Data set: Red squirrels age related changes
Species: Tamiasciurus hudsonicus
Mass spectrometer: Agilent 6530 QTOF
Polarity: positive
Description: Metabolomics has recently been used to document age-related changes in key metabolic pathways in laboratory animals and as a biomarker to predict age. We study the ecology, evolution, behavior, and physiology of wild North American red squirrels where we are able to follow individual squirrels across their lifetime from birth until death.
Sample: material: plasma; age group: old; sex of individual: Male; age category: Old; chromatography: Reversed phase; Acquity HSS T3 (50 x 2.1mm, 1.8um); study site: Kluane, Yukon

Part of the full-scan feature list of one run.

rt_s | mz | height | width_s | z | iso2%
515 | 176.071 | 1.7e4 | 5 | 1 | -
515 | 130.066 | 3.0e3 | 6 | - | -
516 | 198.053 | 4.9e3 | 5 | - | -
516 | 544.195 | 3.9e3 | 2 | - | -
517 | 427.091 | 7.0e3 | 8 | - | -
517 | 170.061 | 4.4e3 | 5 | - | -
517 | 182.565 | 1.9e4 | 9 | 1 | -
517 | 431.103 | 5.4e3 | 10 | - | -
517 | 213.566 | 3.7e3 | 9 | - | -
517 | 773.231 | 3.4e3 | 8 | 1 | -
518 | 267.075 | 7.7e3 | 4 | - | -
518 | 387.138 | 4.4e3 | 7 | 2 | -
518 | 245.093 | 4.3e3 | 6 | - | -
518 | 613.219 | 3.2e3 | 3 | - | -
518 | 366.126 | 1.9e4 | 7 | 2 | -
519 | 737.255 | 4.3e3 | 6 | - | -
519 | 539.193 | 1.9e4 | 6 | 2 | -
519 | 271.081 | 1.0e4 | 5 | - | -
519 | 385.106 | 8.3e3 | 5 | 1 | -
519 | 386.637 | 7.6e3 | 7 | 1 | -
519 | 885.332 | 5.8e3 | 4 | 2 | -
519 | 203.079 | 5.6e3 | 8 | - | -
519 | 221.132 | 4.8e3 | 6 | 1 | -
519 | 675.278 | 4.1e3 | 4 | 1 | -
520 | 299.165 | 1.3e4 | 6 | 1 | -
520 | 301.144 | 7.9e3 | 5 | 1 | 11
520 | 297.149 | 7.7e3 | 6 | 1 | -
520 | 347.150 | 6.5e3 | 5 | - | -
520 | 199.095 | 5.6e3 | 6 | - | -
520 | 237.129 | 5.4e3 | 5 | - | -
520 | 483.121 | 3.2e3 | 9 | 1 | 59
520 | 639.306 | 5.6e3 | 4 | 2 | -
520 | 747.210 | 5.0e3 | 6 | 1 | -
521 | 212.089 | 8.9e3 | 6 | - | -
521 | 447.075 | 3.5e3 | 9 | - | -
522 | 234.079 | 9.1e3 | 9 | - | -
522 | 183.069 | 5.0e3 | 7 | - | -
523 | 211.094 | 3.4e3 | 7 | - | -
524 | 229.144 | 1.2e4 | 5 | 1 | -
524 | 211.131 | 4.0e3 | 5 | - | -
